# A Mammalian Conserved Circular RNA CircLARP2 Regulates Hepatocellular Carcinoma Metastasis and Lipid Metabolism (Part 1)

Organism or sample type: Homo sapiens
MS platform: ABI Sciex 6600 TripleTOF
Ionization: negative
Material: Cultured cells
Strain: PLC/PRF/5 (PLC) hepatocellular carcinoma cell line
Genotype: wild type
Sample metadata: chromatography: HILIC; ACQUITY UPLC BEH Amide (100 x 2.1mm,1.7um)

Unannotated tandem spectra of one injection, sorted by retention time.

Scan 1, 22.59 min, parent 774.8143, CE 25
<peaks>
112.985   32
174.956   15
214.013   42
304.915   93
429.243   16
434.874   100
</peaks>

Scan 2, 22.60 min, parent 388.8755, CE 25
<peaks>
83.086   8
174.956   100
177.139   8
214.833   12
214.853   13
252.912   26
276.896   12
320.882   9
</peaks>

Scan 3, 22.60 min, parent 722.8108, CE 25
<peaks>
112.985   53
120.980   22
174.956   54
304.916   100
382.877   34
434.877   27
450.864   60
518.859   33
656.945   25
710.921   22
</peaks>

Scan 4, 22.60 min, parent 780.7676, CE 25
<peaks>
111.106   17
112.985   40
174.956   27
304.916   100
440.831   35
508.823   28
541.263   20
</peaks>

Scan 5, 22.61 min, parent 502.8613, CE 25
<peaks>
174.956   49
213.836   9
304.915   100
366.898   5
434.874   14
</peaks>

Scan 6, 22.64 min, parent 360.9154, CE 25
<peaks>
112.985   20
131.103   22
157.011   94
164.926   32
174.956   31
224.939   100
268.068   24
292.926   48
320.096   21
</peaks>

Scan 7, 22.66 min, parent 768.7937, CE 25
<peaks>
112.145   17
112.985   51
116.906   18
174.956   29
301.905   43
304.915   100
434.873   54
564.834   64
</peaks>

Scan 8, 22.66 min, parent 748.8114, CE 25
<peaks>
112.985   49
121.135   12
162.187   13
174.956   17
278.916   31
304.916   17
408.875   100
476.862   54
</peaks>

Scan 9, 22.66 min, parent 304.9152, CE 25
<peaks>
146.961   17
174.956   100
</peaks>

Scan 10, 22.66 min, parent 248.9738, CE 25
<peaks>
112.985   88
180.911   77
198.922   7
248.974   100
</peaks>

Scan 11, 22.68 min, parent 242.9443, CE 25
<peaks>
146.961   26
174.956   100
</peaks>

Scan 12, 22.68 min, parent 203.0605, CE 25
<peaks>
114.938   5
118.966   9
156.998   5
158.997   4
161.013   100
203.060   25
</peaks>
